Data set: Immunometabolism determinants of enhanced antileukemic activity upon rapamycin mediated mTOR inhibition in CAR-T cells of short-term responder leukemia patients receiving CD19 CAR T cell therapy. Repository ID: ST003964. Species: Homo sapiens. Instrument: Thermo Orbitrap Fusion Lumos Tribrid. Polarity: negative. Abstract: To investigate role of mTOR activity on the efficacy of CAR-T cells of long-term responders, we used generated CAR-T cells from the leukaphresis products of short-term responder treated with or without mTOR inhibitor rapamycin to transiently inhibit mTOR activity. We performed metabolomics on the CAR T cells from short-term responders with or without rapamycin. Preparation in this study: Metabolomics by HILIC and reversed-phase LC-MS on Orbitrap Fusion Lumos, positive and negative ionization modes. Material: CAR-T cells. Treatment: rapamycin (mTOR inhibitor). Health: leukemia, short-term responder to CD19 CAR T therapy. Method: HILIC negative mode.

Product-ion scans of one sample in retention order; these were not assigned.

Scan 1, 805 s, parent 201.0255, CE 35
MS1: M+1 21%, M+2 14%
        mz       Int.
   56.0778          1
   59.0136        100
   60.0169         11
   61.9882          1
   99.9256          1
  157.0092          1

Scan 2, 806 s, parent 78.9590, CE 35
        mz       Int.
   40.8489          1
   41.4301          1
   42.8964          1
   42.9031          1
   43.8893          1
   46.0736          1
   50.7272          1
   58.0417          1
   61.0179          2
   62.9638          5
   73.5253          1
   78.9588        100

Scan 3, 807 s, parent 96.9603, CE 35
        mz       Int.
   78.9588        100
   79.9571          3
   96.9598          5

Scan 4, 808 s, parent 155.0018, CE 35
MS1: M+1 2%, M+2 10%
        mz       Int.
   59.0136        100
   76.9698          1

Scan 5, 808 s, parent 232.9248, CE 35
        mz       Int.
   59.0136        100
   76.9698          1
  154.9471          9
  172.9576          3
  188.9852          2
  214.9136          3

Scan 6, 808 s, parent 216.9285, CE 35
        mz       Int.
   59.0136        100
   78.9588         12
   96.9694         13
  132.9816          1
  174.9922          7

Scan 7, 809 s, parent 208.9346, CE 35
        mz       Int.
   44.9979          6
   59.0136         14
   68.9955        100
   78.9588         24
  112.9853         27
  168.1633          6

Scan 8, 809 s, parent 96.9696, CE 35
        mz       Int.
   78.9588        100
   79.9571          3
   96.9693          6

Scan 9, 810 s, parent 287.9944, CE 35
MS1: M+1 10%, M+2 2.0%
        mz       Int.
   48.9646          1
   59.0136        100
  101.9471          1
  124.9258          1
  143.9519          4
  203.9727          2
  227.9730          3

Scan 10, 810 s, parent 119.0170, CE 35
        mz       Int.
   59.0136        100

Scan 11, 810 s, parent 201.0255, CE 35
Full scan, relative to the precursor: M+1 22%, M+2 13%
        mz       Int.
   59.0136        100
  201.0252          1

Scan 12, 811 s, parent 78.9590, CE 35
        mz       Int.
   40.6020          1
   42.7374          1
   43.2914          1
   43.5795          1
   44.4949          1
   50.7280          2
   50.9744          1
   54.4706          1
   61.0179          1
   62.9639          5
   68.5440          1
   78.9588        100

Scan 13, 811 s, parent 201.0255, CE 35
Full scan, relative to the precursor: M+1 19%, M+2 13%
        mz       Int.
   59.0136        100
   60.0169         14
   99.9256          1

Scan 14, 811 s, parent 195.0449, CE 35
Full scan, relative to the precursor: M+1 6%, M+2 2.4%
        mz       Int.
   44.0249          6
   59.0469          6
   60.0532         23
   61.0594         18
   68.0250          7
   69.0313          5
   78.9588         70
   87.0418         16
   88.0148         46
   88.0481         53
   89.0211        100
   89.0543         26
   90.0273         16
   96.9694         63
  112.0148         31
  113.0210         83
  114.0273         57
  132.0381          5

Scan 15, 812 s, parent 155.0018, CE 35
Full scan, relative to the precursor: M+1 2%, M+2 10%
        mz       Int.
   59.0136        100
   76.9698          1

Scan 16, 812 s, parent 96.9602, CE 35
        mz       Int.
   76.9698          1
   78.9588        100
   79.9571          2
   96.9598          5

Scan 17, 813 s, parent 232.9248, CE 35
        mz       Int.
   59.0136        100
   76.9698          1
  154.9473          9
  172.9578          3
  188.9855          2
  214.9141          2

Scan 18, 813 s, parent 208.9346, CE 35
        mz       Int.
   44.9978          7
   59.0136         13
   64.0709          5
   68.9955        100
   71.9973          6
   78.9588         29
   92.9955          6
  112.9853         40
  141.9106          6

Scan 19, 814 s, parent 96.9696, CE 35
        mz       Int.
   76.9698          1
   78.9588        100
   79.9571          2
   96.9694          6

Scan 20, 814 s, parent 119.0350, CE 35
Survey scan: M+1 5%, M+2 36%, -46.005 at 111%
        mz       Int.
   59.0136        100

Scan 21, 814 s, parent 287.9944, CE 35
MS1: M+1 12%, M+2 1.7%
        mz       Int.
   59.0135        100
   72.0752          1
   78.0527          1
  125.9408          1
  143.9515          3
  161.9622          1
  166.8338          1
  169.8354          1
  203.9727          3
  227.9725          2

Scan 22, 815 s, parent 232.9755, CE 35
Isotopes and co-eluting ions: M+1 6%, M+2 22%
        mz       Int.
   59.0136        100
   61.0179          2
   61.9882          1
   78.9588          7
   87.9826          5
   96.9696          2
  131.9722          3
  134.8648          1
  154.9467          2
  156.8943          2
  156.9438          2
  174.9542          2
  216.9110          1

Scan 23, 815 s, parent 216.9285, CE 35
        mz       Int.
   59.0136        100
   78.9589         11
   96.9694         10
  132.9817          2
  174.9923          6

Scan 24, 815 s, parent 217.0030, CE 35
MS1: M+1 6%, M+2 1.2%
        mz       Int.
   59.0136        100
   78.9588         11
   96.9694         11
  132.9817          2
  174.9923          7
  217.0029          2

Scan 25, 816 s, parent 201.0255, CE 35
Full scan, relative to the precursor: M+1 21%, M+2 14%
        mz       Int.
   59.0136        100

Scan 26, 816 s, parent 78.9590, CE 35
        mz       Int.
   49.2922          1
   54.3666          1
   56.2431          1
   56.4716          1
   59.0137          2
   59.2017          1
   60.0169          1
   61.0178          3
   62.9639          4
   69.6573          1
   71.0668          1
   78.9588        100

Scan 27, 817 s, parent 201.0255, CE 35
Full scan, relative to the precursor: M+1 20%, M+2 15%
        mz       Int.
   41.9982          1
   42.9085          1
   59.0135        100
   60.0169         11
   61.9881          2
   89.9945          1
  123.0762          1

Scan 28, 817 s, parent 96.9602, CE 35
        mz       Int.
   76.9698          1
   78.9588        100
   79.9571          2
   96.9598          4

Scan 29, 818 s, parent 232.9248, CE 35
        mz       Int.
   59.0136        100
  154.9473          7
  172.9579          2
  188.9855          2
  214.9142          3

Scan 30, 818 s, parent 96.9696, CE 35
        mz       Int.
   76.9698          1
   78.9588        100
   79.9571          2
   96.9693          6
